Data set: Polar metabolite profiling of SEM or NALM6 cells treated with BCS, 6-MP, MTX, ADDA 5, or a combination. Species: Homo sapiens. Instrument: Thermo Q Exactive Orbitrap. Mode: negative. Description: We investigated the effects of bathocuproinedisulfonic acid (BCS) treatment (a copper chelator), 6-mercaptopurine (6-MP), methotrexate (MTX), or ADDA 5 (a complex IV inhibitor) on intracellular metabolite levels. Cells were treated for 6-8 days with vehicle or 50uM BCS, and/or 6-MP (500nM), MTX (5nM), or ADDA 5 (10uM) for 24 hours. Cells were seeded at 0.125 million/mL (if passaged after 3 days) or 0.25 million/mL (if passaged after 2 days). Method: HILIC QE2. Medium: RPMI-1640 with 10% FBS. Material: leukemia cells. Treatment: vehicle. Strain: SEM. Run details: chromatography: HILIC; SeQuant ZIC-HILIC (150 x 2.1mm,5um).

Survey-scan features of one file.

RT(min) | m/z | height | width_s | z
5.50 | 201.022 | 2.3e6 | 7 | -
5.50 | 152.986 | 2.1e6 | 4 | -
5.50 | 228.997 | 2.1e6 | 5 | -
5.50 | 307.009 | 1.9e6 | 9 | -
5.50 | 176.985 | 1.5e6 | 4 | -
5.50 | 189.980 | 1.4e6 | 15 | -
5.50 | 138.969 | 1.4e6 | 4 | -
5.50 | 78.905 | 1.3e6 | 9 | -
5.50 | 108.005 | 1.2e6 | 9 | -
5.50 | 167.989 | 1.0e6 | 7 | -
5.50 | 274.000 | 9.8e5 | 4 | -
5.50 | 259.875 | 9.6e5 | 4 | -
5.52 | 258.004 | 2.9e6 | 6 | -
5.52 | 234.985 | 2.8e6 | 4 | -
5.52 | 260.968 | 2.3e6 | 4 | -
5.52 | 245.039 | 7.3e5 | 4 | -
5.53 | 398.956 | 3.7e6 | 6 | -
5.53 | 395.166 | 3.2e6 | 4 | -
5.53 | 243.990 | 3.1e6 | 6 | -
5.53 | 257.959 | 2.8e6 | 13 | -
5.53 | 173.007 | 2.1e6 | 6 | -
5.53 | 306.840 | 2.1e6 | 7 | -
5.53 | 229.975 | 1.7e6 | 7 | -
5.53 | 305.978 | 1.4e6 | 3 | -
5.53 | 288.974 | 1.3e6 | 9 | -
5.53 | 227.011 | 9.6e5 | 5 | -
5.53 | 260.095 | 9.1e5 | 6 | -
5.57 | 641.945 | 3.8e6 | 9 | -
5.57 | 258.094 | 3.7e6 | 4 | -
5.57 | 492.932 | 3.4e6 | 7 | -
5.57 | 229.959 | 2.0e6 | 6 | -
5.57 | 395.015 | 1.7e6 | 3 | -
5.57 | 258.969 | 1.4e6 | 6 | -
5.57 | 410.960 | 1.2e6 | 7 | -
5.57 | 321.985 | 1.2e6 | 4 | -
5.57 | 259.964 | 1.1e6 | 15 | -
5.57 | 257.951 | 8.4e5 | 7 | -
5.57 | 394.909 | 7.9e5 | 6 | -
5.57 | 258.188 | 4.7e5 | 6 | -
5.58 | 230.009 | 4.2e5 | 5 | -
